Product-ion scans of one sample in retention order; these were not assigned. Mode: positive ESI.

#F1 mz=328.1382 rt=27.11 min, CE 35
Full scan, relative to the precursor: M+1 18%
mass;intensity
310.124;100

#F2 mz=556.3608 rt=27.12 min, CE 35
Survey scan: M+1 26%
mass;intensity
142.991;10
229.206;13
231.858;15
250.928;8
319.315;12
373.289;18
376.058;5
377.255;5
391.023;12
406.093;14
425.419;18
430.764;10
435.243;7
443.256;10
472.355;21
495.303;13
496.464;22
502.389;19
519.882;9
520.545;24
538.333;100
539.431;12

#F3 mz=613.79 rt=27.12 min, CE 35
mass;intensity
203.143;6
277.132;17
432.797;13
434.414;7
495.026;6
595.404;100
596.218;9

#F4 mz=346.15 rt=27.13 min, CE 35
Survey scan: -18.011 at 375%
mass;intensity
120.077;3
144.031;4
156.151;4
166.037;100
212.762;5
235.932;3
256.181;12
262.174;90
263.238;52
284.326;4
287.270;17
291.268;3
302.273;11
311.050;14
318.130;11
318.788;10
328.326;28
336.942;10
337.680;3

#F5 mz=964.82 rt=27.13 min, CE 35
mass;intensity
459.381;100
803.691;21
854.121;63
892.371;35
908.045;41
947.049;36

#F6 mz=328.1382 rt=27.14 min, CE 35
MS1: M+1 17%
mass;intensity
310.172;100

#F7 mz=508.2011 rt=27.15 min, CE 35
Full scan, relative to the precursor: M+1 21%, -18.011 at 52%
mass;intensity
166.071;100
198.072;3
303.314;4
328.065;12
334.016;3
345.744;7
347.223;2
352.225;4
388.384;4
389.162;3
416.894;3
424.236;41
454.226;9
460.112;5
466.398;5
472.237;5
490.230;85
491.284;4
499.397;13

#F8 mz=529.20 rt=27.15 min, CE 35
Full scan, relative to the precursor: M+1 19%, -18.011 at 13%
mass;intensity
188.133;2
205.091;14
349.229;12
350.199;3
367.199;100
493.356;8
511.207;52
512.482;4

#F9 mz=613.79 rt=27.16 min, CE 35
mass;intensity
396.824;5
397.909;7
417.222;12
432.220;8
433.348;21
434.438;16
443.263;12
451.259;7
451.979;9
459.307;5
497.578;9
501.950;6
503.035;49
503.899;7
516.689;6
522.633;6
552.591;7
559.361;5
578.227;18
583.173;5
595.249;100
596.409;71

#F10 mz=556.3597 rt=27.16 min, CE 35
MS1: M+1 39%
mass;intensity
166.128;16
250.161;8
262.174;11
272.256;10
304.145;6
312.794;9
314.040;9
372.964;6
391.268;17
393.705;32
424.303;6
430.145;7
443.459;3
472.218;11
487.345;12
520.364;8
538.303;100
539.362;13
544.010;19
546.773;7
547.862;9

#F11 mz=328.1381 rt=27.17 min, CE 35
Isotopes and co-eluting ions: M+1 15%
mass;intensity
310.175;100

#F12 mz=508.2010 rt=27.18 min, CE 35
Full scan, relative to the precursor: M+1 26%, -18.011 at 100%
mass;intensity
166.118;100
258.062;3
311.360;3
328.237;6
337.318;3
342.323;4
346.301;10
364.236;3
388.120;3
407.978;3
417.653;4
424.240;36
436.305;4
448.462;3
454.281;8
470.998;3
472.255;19
489.363;8
490.311;52
491.436;2
497.937;3
499.538;4

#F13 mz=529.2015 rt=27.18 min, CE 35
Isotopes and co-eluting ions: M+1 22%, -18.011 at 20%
mass;intensity
188.043;4
204.966;19
229.210;2
247.213;3
331.226;3
349.139;16
367.184;100
493.177;3
494.891;2
511.275;32

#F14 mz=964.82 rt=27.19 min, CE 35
mass;intensity
360.374;60
412.399;24
436.231;16
541.352;6
622.463;23
751.196;27
802.952;15
910.385;8
916.729;100
920.676;27
928.603;70

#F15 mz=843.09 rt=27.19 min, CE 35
mass;intensity
338.203;9
352.074;14
411.284;9
501.402;12
513.221;54
516.472;14
590.947;12
644.350;18
645.566;15
715.988;25
789.574;10
792.259;96
807.063;100
824.314;96
825.548;100
833.142;11

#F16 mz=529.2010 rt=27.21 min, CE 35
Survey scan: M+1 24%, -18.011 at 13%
mass;intensity
182.933;3
205.102;18
230.161;2
247.163;4
314.198;4
331.807;3
349.154;16
367.152;100
399.350;3
474.536;3
493.255;3
501.975;8
511.301;26

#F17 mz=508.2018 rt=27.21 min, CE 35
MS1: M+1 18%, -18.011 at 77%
mass;intensity
166.023;100
220.278;6
230.128;5
327.948;6
345.753;16
365.295;3
375.105;7
418.275;4
423.390;4
424.222;54
436.983;3
445.291;3
454.040;5
458.097;7
462.217;3
471.494;4
472.277;7
478.543;5
489.525;24
490.324;65
495.739;4
499.101;4

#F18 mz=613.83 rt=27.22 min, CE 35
mass;intensity
354.921;10
367.185;5
379.063;14
415.196;8
433.303;13
434.434;12
450.377;13
452.135;9
484.220;8
488.262;14
503.024;39
524.321;7
534.940;8
541.319;5
556.407;5
560.388;17
576.953;30
578.202;12
586.989;9
595.321;100
596.343;38
600.990;16

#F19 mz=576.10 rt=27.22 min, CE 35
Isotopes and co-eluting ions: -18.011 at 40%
mass;intensity
246.294;4
252.130;9
263.207;11
336.376;5
365.891;5
395.246;9
404.719;9
413.378;60
443.854;7
447.124;7
455.931;13
486.176;27
495.049;14
514.594;7
530.439;4
539.338;6
540.304;15
543.929;10
548.707;17
557.477;34
558.233;100
566.864;29

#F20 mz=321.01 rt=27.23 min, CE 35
mass;intensity
182.186;7
190.781;20
201.129;6
230.964;22
247.195;11
254.842;20
274.741;20
277.040;11
285.116;10
286.273;6
292.209;20
302.251;22
303.171;100
311.802;22

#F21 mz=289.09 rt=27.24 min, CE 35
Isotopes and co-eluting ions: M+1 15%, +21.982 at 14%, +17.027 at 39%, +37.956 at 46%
mass;intensity
126.944;28
145.106;4
156.894;4
163.043;7
168.949;15
181.097;4
185.032;4
193.061;7
198.942;5
200.003;7
211.065;5
216.954;3
223.059;5
224.896;6
229.184;8
235.066;9
241.054;6
243.034;15
253.010;26
261.071;13
271.019;100
279.892;34

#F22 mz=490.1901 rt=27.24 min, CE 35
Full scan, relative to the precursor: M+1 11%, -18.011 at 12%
mass;intensity
166.069;5
292.233;4
310.153;75
328.147;53
399.923;3
454.328;8
472.188;100

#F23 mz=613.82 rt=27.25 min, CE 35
mass;intensity
323.343;13
370.310;14
405.191;9
433.345;10
450.191;11
452.330;15
467.441;13
484.997;41
502.917;43
512.368;10
524.291;13
529.204;15
530.394;14
540.490;12
541.995;32
549.539;20
553.438;9
574.724;11
577.552;44
582.712;17
595.302;80
596.389;100

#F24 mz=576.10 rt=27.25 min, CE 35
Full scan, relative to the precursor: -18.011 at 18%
mass;intensity
236.172;10
238.162;15
297.995;8
359.199;17
372.981;14
387.421;9
396.167;18
413.292;13
415.123;11
426.390;21
439.825;11
442.130;8
450.432;14
455.929;9
486.547;10
522.035;16
539.263;17
544.883;16
545.514;15
557.275;48
558.314;100
559.520;10

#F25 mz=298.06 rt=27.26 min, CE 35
mass;intensity
136.052;5
162.827;7
166.027;10
199.063;3
207.806;48
231.044;2
233.220;2
244.275;3
251.220;4
252.243;10
254.009;2
280.154;100
288.908;77

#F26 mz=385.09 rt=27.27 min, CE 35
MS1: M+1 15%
mass;intensity
223.087;3
252.062;27
253.092;8
259.072;9
265.052;5
277.010;40
294.966;75
306.879;10
325.065;57
331.002;3
336.968;7
349.003;38
357.727;2
366.332;10
367.047;100
376.013;7

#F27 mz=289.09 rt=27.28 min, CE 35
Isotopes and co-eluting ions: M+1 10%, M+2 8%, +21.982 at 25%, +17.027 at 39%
mass;intensity
127.009;25
144.894;12
165.136;4
168.982;5
178.795;5
185.142;3
186.803;4
192.976;3
199.114;4
201.168;5
207.884;4
210.801;3
217.208;3
222.925;15
229.018;6
235.142;10
241.026;4
243.144;14
253.155;15
261.020;4
271.035;100
279.930;15

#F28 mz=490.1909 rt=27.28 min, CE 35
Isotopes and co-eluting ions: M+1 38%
mass;intensity
166.142;3
310.125;76
328.195;61
454.334;3
456.545;2
471.553;4
472.249;100
480.924;2

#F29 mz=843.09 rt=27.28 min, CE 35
mass;intensity
500.989;31
518.030;28
543.071;19
564.617;8
608.446;50
615.408;35
624.203;42
625.830;24
644.473;37
663.365;35
665.244;14
680.237;30
753.750;19
782.243;21
795.227;36
806.253;100
806.881;10
824.366;88

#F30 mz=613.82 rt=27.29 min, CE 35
mass;intensity
328.008;16
374.284;13
417.246;24
433.172;46
434.521;18
449.800;32
451.461;43
488.485;23
490.502;37
493.746;19
502.690;47
503.362;36
512.677;12
550.690;15
554.377;27
559.476;16
577.476;44
578.389;22
594.960;28
596.498;100
599.290;42
604.596;44

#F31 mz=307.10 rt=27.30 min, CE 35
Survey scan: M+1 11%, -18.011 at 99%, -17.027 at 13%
mass;intensity
126.875;4
145.005;15
163.127;3
181.020;4
199.056;6
206.996;2
210.977;4
223.069;2
229.081;6
234.996;2
241.024;5
242.976;11
247.131;2
253.110;10
258.972;2
260.944;16
270.955;29
272.047;5
279.100;8
289.028;100
290.137;6

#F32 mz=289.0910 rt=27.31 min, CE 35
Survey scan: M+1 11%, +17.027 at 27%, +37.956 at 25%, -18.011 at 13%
mass;intensity
126.986;50
145.048;8
162.959;6
168.986;13
192.909;6
199.035;5
200.020;5
201.073;4
208.050;6
211.025;13
223.061;9
225.163;6
229.092;7
233.278;3
235.114;4
240.990;9
242.944;16
252.974;34
260.978;7
271.032;100
279.904;37
282.190;4

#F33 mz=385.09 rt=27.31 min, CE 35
mass;intensity
252.146;25
253.129;5
258.990;10
265.058;6
276.270;2
276.927;37
277.811;2
289.167;2
294.974;84
306.926;8
319.010;3
325.043;44
337.039;4
349.020;50
366.922;100

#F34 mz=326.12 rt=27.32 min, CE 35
mass;intensity
145.110;3
162.810;5
188.164;7
213.132;5
215.048;2
222.063;3
223.951;5
230.242;3
236.015;9
244.078;5
253.999;7
260.012;10
268.334;23
269.258;85
270.211;16
272.068;27
280.012;13
289.853;97
291.106;16
295.989;10
308.096;100
309.115;8

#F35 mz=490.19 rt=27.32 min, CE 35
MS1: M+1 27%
mass;intensity
165.926;5
292.015;2
310.241;100
328.082;49
400.456;4
430.369;3
454.194;9
471.739;15
472.358;96

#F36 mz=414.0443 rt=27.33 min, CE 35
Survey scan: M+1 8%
mass;intensity
294.046;16
301.269;2
302.328;4
305.972;3
324.079;100
378.178;3
380.129;4
395.917;21

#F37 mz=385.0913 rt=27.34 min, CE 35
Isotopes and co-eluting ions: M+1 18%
mass;intensity
252.145;18
253.146;7
259.008;8
264.953;7
276.295;3
277.060;36
294.998;69
307.134;6
319.063;3
325.044;50
326.109;3
330.880;3
336.859;3
349.113;40
367.086;100
375.938;4

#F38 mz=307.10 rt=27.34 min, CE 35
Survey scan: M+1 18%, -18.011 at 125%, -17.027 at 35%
mass;intensity
126.891;4
145.026;16
180.907;3
193.027;3
210.883;7
216.849;4
225.161;3
229.173;5
241.061;10
242.959;9
247.177;3
252.989;12
258.938;6
260.858;24
263.207;4
265.141;3
270.992;42
271.835;6
279.034;8
288.946;100
289.952;11
298.269;6

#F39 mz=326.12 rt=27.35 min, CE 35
mass;intensity
127.980;5
144.827;6
212.053;7
213.118;4
226.136;7
236.192;3
242.107;4
247.852;3
254.025;13
260.022;12
269.135;92
270.105;16
272.151;19
273.231;5
280.172;22
289.882;95
291.184;31
294.289;3
296.342;3
308.112;100
309.241;5
316.889;8

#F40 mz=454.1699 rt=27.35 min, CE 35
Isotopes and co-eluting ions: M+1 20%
mass;intensity
143.853;5
166.074;100
207.057;9
252.907;6
263.038;4
270.982;39
274.181;5
288.968;37
292.122;7
293.120;3
327.989;16
364.006;11
371.087;3
387.264;3
399.206;3
407.732;3
409.923;5
412.108;4
418.359;10
424.209;6
427.419;4
436.014;41

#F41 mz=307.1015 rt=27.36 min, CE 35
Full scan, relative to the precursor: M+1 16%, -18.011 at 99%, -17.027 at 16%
mass;intensity
126.859;5
144.924;17
160.989;2
181.061;5
204.977;3
210.871;6
217.141;5
223.016;4
225.047;5
229.017;6
235.039;4
241.081;10
243.042;9
247.136;6
253.043;10
259.040;3
261.083;21
271.043;41
272.071;3
278.987;8
288.934;100
290.072;12

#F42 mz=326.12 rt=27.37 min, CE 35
mass;intensity
145.959;4
163.901;3
188.089;6
199.937;3
211.038;5
229.248;3
230.088;3
235.889;4
248.047;3
254.055;7
259.956;7
268.224;14
269.159;74
270.255;7
272.047;20
273.114;4
280.062;18
289.119;12
289.902;56
291.046;8
308.052;100
316.864;3

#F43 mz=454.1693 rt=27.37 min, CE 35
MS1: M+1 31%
mass;intensity
166.115;100
253.090;16
270.940;41
274.263;5
289.042;44
290.291;2
324.969;10
328.068;12
334.228;5
339.342;3
350.391;3
364.225;23
370.062;3
378.400;2
381.416;4
400.090;5
411.676;6
418.111;11
419.061;7
435.360;10
436.216;70
445.067;6

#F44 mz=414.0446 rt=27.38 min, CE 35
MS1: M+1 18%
mass;intensity
252.244;2
281.157;2
294.134;20
300.742;2
312.009;3
324.013;100
341.679;4
359.934;2
372.317;5
377.785;8
395.486;6
396.163;34
397.083;4
404.453;9
405.411;4

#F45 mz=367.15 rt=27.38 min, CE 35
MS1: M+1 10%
mass;intensity
188.152;29
194.120;2
205.056;100
230.205;6
247.141;35
258.186;6
271.142;4
276.146;3
283.129;8
298.120;2
313.175;10
319.308;3
331.161;15
332.150;5
349.132;50
350.294;8
352.264;2
357.843;2

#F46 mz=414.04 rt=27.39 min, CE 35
mass;intensity
236.072;3
281.140;3
282.263;5
294.121;12
298.310;2
306.156;2
324.056;100
377.066;3
378.176;3
383.965;3
395.408;11
396.179;20
397.166;5
404.719;4

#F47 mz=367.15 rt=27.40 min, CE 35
mass;intensity
188.024;21
204.944;100
229.099;11
230.069;4
247.050;35
271.083;10
276.055;4
296.259;3
298.051;4
301.071;3
306.974;3
313.217;4
320.998;3
331.144;16
332.177;3
349.090;51
350.193;14

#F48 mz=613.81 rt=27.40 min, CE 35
mass;intensity
253.727;9
286.056;10
357.001;20
402.356;10
442.187;23
452.342;26
468.294;9
488.260;10
490.560;15
493.256;15
502.806;43
554.348;19
559.175;14
569.488;11
577.108;67
578.315;37
581.798;14
583.562;30
586.160;35
586.992;33
595.355;100
596.275;63

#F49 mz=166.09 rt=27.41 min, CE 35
mass;intensity
120.042;100
148.934;9

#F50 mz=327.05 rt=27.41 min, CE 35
mass;intensity
162.848;8
165.053;7
181.084;7
188.109;8
215.031;27
224.848;10
231.161;9
247.247;7
250.955;24
255.281;7
260.835;10
269.241;22
270.223;43
271.015;6
273.098;21
281.201;15
285.778;7
289.065;8
290.859;47
309.227;100
310.096;6
317.950;14

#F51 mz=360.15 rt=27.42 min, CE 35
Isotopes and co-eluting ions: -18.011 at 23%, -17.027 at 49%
mass;intensity
147.891;2
180.211;9
184.994;3
213.107;12
227.094;3
234.005;4
271.045;3
282.069;5
288.942;3
297.843;3
306.920;4
314.309;16
324.392;20
325.016;100
332.334;6
342.055;39
342.929;10
351.248;14

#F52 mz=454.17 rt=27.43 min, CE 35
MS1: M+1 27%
mass;intensity
166.005;100
215.977;4
253.118;6
271.005;30
288.930;29
291.314;7
292.100;4
328.208;7
363.870;19
382.344;4
393.966;3
397.693;5
407.334;3
410.317;8
418.149;12
424.173;3
427.417;5
435.179;13
436.217;47
437.134;3
438.194;3
441.440;3

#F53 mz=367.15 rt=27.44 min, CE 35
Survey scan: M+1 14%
mass;intensity
188.148;14
199.086;3
205.005;100
229.158;12
247.159;26
254.077;3
271.158;6
275.970;2
277.278;4
298.374;4
313.209;3
331.189;27
332.254;3
349.091;60
350.206;10
361.033;3

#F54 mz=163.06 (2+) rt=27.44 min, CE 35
mass;intensity
84.857;3
98.938;5
102.993;8
106.836;4
114.956;11
116.950;100
126.857;11
134.875;28
144.959;99

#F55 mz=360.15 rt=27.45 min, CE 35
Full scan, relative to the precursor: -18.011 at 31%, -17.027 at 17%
mass;intensity
213.132;4
270.188;3
271.096;2
276.739;3
288.858;6
324.910;100
332.289;10
341.292;9
342.129;32
343.273;11

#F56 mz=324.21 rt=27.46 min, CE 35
mass;intensity
212.147;5
264.074;4
268.217;100
288.040;3
306.137;36

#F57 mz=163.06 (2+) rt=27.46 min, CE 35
mass;intensity
80.830;4
114.840;20
116.900;85
126.847;8
134.814;23
144.953;100
146.022;5

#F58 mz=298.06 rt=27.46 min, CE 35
mass;intensity
162.941;3
207.968;16
252.010;3
280.042;100
288.992;37

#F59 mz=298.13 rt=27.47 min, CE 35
mass;intensity
208.027;13
252.147;3
280.092;100
288.951;31

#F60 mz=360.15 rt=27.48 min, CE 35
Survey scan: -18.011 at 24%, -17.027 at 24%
mass;intensity
162.829;5
288.907;8
306.850;3
324.893;100
332.346;9
342.263;25
343.162;4

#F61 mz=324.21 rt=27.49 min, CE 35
mass;intensity
234.043;2
264.072;3
268.230;100
288.065;2
306.107;37
307.018;3

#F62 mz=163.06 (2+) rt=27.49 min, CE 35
mass;intensity
106.984;4
114.869;7
116.931;77
126.814;10
134.863;18
144.978;100
153.837;4

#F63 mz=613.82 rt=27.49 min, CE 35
mass;intensity
287.199;8
306.087;28
308.861;11
355.415;17
451.106;54
452.244;31
463.261;20
463.978;16
493.234;30
502.873;62
505.053;12
506.205;11
559.485;6
566.004;17
577.202;20
595.342;79
596.433;100

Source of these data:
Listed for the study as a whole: food metagenome, blank sample
Mass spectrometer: LTQ-FT (Thermo Fisher Scientific)
Run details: food: Honey; organism: food metagenome
Dataset: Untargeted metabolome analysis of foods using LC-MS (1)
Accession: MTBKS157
